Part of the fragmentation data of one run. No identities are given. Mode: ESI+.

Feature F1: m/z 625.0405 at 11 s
peak 393.9716 / 2
peak 475.9930 / 3
peak 477.9902 / 4
peak 540.0067 / 11
peak 558.0181 / 4
peak 622.0290 / 100
peak 623.0318 / 18

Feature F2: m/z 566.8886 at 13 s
peak 80.9484 / 4
peak 90.9763 / 7
peak 104.9920 / 57
peak 105.9966 / 4
peak 116.9921 / 25
peak 135.0028 / 100
peak 147.0040 / 6
peak 165.0135 / 86
peak 177.0136 / 20
peak 203.0527 / 7
peak 207.0237 / 25
peak 225.0345 / 74
peak 226.0386 / 6
peak 267.0450 / 38
peak 365.1043 / 25
peak 366.1081 / 4
peak 387.0881 / 76
peak 388.0916 / 17

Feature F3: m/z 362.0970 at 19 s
peak 85.0294 / 6
peak 97.0284 / 4
peak 127.0389 / 13
peak 145.0486 / 7
peak 155.0280 / 6
peak 158.9960 / 11
peak 170.9970 / 5
peak 182.0338 / 4
peak 182.9965 / 5
peak 185.0418 / 30
peak 189.0064 / 3
peak 191.0380 / 8
peak 200.0446 / 6
peak 201.0072 / 8
peak 203.0527 / 100
peak 219.0179 / 7
peak 261.0284 / 11
peak 279.0391 / 7

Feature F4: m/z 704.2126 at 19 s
peak 145.0493 / 3
peak 163.0604 / 3
peak 185.0426 / 6
peak 200.0437 / 2
peak 203.0525 / 12
peak 272.0656 / 2
peak 281.0708 / 8
peak 362.0977 / 7
peak 365.1058 / 100
peak 366.1088 / 10

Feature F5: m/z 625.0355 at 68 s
peak 393.9718 / 2
peak 455.9881 / 2
peak 475.9927 / 2
peak 477.9893 / 4
peak 540.0056 / 12
peak 558.0159 / 3
peak 622.0291 / 100
peak 623.0323 / 17

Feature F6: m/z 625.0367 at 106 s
peak 393.9702 / 2
peak 455.9867 / 2
peak 475.9950 / 2
peak 477.9910 / 4
peak 540.0067 / 11
peak 558.0182 / 3
peak 622.0287 / 100
peak 623.0323 / 18

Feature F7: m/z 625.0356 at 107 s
peak 393.9711 / 3
peak 413.9776 / 2
peak 455.9877 / 2
peak 475.9939 / 3
peak 477.9904 / 5
peak 540.0072 / 12
peak 558.0176 / 4
peak 622.0291 / 100
peak 623.0314 / 18

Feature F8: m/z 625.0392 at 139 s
peak 393.9698 / 2
peak 455.9875 / 2
peak 475.9947 / 2
peak 477.9899 / 4
peak 540.0069 / 12
peak 558.0170 / 4
peak 622.0286 / 100
peak 623.0320 / 18

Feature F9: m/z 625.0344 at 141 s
peak 393.9713 / 2
peak 455.9870 / 2
peak 475.9942 / 2
peak 477.9899 / 4
peak 540.0062 / 11
peak 558.0158 / 3
peak 622.0287 / 100
peak 623.0314 / 18

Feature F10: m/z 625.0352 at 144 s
peak 393.9719 / 3
peak 455.9872 / 2
peak 475.9947 / 3
peak 477.9904 / 5
peak 540.0063 / 11
peak 558.0178 / 3
peak 622.0287 / 100
peak 623.0322 / 19

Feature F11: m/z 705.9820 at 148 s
peak 602.0237 / 20
peak 622.0247 / 10
peak 644.0089 / 100
peak 645.0121 / 15
peak 685.9812 / 6
peak 705.9810 / 28

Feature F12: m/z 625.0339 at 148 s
peak 393.9710 / 2
peak 455.9880 / 2
peak 475.9932 / 2
peak 477.9884 / 4
peak 540.0060 / 11
peak 558.0156 / 4
peak 622.0287 / 100
peak 623.0319 / 18

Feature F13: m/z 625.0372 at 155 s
peak 393.9717 / 3
peak 455.9873 / 2
peak 475.9947 / 2
peak 477.9895 / 4
peak 540.0066 / 12
peak 558.0173 / 4
peak 622.0288 / 100
peak 623.0317 / 19

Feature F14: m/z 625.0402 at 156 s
peak 393.9719 / 2
peak 455.9885 / 2
peak 475.9944 / 2
peak 477.9900 / 4
peak 540.0059 / 11
peak 558.0157 / 3
peak 622.0289 / 100
peak 623.0323 / 18

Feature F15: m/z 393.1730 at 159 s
peak 230.1350 / 10
peak 391.1589 / 11
peak 393.1731 / 100

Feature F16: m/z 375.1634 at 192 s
peak 131.0027 / 1
peak 375.1634 / 100

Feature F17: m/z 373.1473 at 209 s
peak 200.0820 / 4
peak 243.0887 / 10
peak 355.9554 / 4
peak 373.1458 / 100

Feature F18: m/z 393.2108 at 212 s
peak 213.1131 / 5
peak 297.4854 / 10
peak 393.2108 / 100

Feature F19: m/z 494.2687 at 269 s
peak 288.9184 / 6
peak 491.2627 / 7
peak 494.2715 / 100

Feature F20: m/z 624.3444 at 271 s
peak 393.9713 / 2
peak 455.9886 / 2
peak 475.9940 / 2
peak 477.9892 / 4
peak 540.0059 / 12
peak 558.0168 / 4
peak 622.0288 / 100

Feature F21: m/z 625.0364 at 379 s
peak 393.9713 / 2
peak 455.9888 / 2
peak 477.9887 / 4
peak 540.0059 / 11
peak 558.0163 / 3
peak 622.0291 / 100
peak 623.0320 / 18

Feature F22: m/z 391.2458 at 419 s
peak 391.2453 / 100

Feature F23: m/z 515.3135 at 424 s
peak 86.0958 / 4
peak 104.1068 / 45
peak 146.9808 / 16
peak 184.0729 / 3
peak 313.2741 / 23
peak 314.2764 / 5
peak 459.2480 / 100
peak 460.2514 / 13
peak 478.3290 / 2

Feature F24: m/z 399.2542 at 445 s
peak 232.9941 / 4
peak 283.2635 / 100
peak 284.2647 / 9
peak 311.3022 / 7

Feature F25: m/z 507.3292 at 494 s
peak 337.2060 / 5
peak 375.1718 / 5
peak 507.3285 / 100

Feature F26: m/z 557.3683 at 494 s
peak 283.2577 / 5
peak 557.3674 / 100

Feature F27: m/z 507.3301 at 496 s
peak 223.0485 / 6
peak 453.2137 / 7
peak 453.3188 / 28
peak 454.3272 / 8
peak 507.3306 / 100

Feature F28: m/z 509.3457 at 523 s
peak 171.0617 / 3
peak 507.3217 / 4
peak 509.3453 / 100

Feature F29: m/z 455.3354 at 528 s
peak 455.3335 / 100

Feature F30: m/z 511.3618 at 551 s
peak 197.0809 / 6
peak 283.2628 / 11
peak 309.1355 / 5
peak 323.1506 / 6
peak 508.3270 / 12
peak 509.2765 / 6
peak 509.3438 / 7
peak 511.3598 / 100

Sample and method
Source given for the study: food metagenome
MS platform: maXis
Preparation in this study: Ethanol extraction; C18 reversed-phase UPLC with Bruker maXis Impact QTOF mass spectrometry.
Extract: ethanol
Method: C18 RP-UPLC, Bruker maXis Impact QTOF
Material: food
Title: ONR - Human Diet - QTOF
Tags: food
Accession: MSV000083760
